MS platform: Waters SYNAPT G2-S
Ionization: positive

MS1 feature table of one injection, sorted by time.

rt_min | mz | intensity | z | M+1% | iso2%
0.56 | 171.150 | 8.0e2 | - | - | -
0.77 | 147.003 | 2.2e3 | - | - | -
0.77 | 132.066 | 2.0e3 | - | - | -
0.77 | 116.108 | 1.7e3 | - | - | -
0.77 | 241.030 | 1.5e3 | - | - | -
0.77 | 147.113 | 1.4e3 | - | - | -
0.85 | 128.071 | 2.3e3 | - | - | -
0.85 | 136.062 | 2.3e3 | - | - | -
0.85 | 169.061 | 1.4e3 | - | - | -
0.85 | 187.108 | 1.1e3 | - | - | -
0.91 | 241.080 | 1.8e3 | - | - | -
0.91 | 174.015 | 1.6e3 | - | - | -
0.91 | 248.112 | 1.4e3 | - | - | -
0.91 | 231.099 | 1.4e3 | - | - | -
0.91 | 261.988 | 1.2e3 | - | - | -
0.91 | 186.022 | 9.9e2 | - | - | -
0.91 | 196.060 | 9.1e2 | - | - | -
0.99 | 272.056 | 2.2e3 | - | - | -
0.99 | 201.074 | 1.6e3 | - | - | -
0.99 | 173.961 | 1.2e3 | - | - | -
0.99 | 328.958 | 1.2e3 | - | - | -
0.99 | 172.040 | 1.0e3 | - | - | -
0.99 | 244.129 | 9.5e2 | - | - | -
0.99 | 145.966 | 7.9e2 | - | - | -
0.99 | 189.006 | 6.7e2 | - | - | -
0.99 | 242.983 | 6.6e2 | - | - | -
0.99 | 129.972 | 5.8e2 | - | - | -
0.99 | 232.987 | 5.2e2 | - | - | -
1.04 | 262.090 | 1.7e3 | - | - | -
1.04 | 229.033 | 1.7e3 | - | - | -
1.04 | 354.127 | 1.7e3 | - | - | -
1.04 | 124.992 | 1.6e3 | - | - | -
1.04 | 223.070 | 1.4e3 | - | - | -
1.04 | 159.077 | 1.4e3 | - | - | -
1.04 | 325.089 | 1.3e3 | - | - | -
1.04 | 376.110 | 1.3e3 | - | - | -
1.04 | 227.139 | 1.1e3 | - | - | -
1.04 | 156.987 | 1.0e3 | - | - | -
1.04 | 131.951 | 6.1e2 | - | - | -
1.04 | 151.084 | 5.9e2 | - | - | -
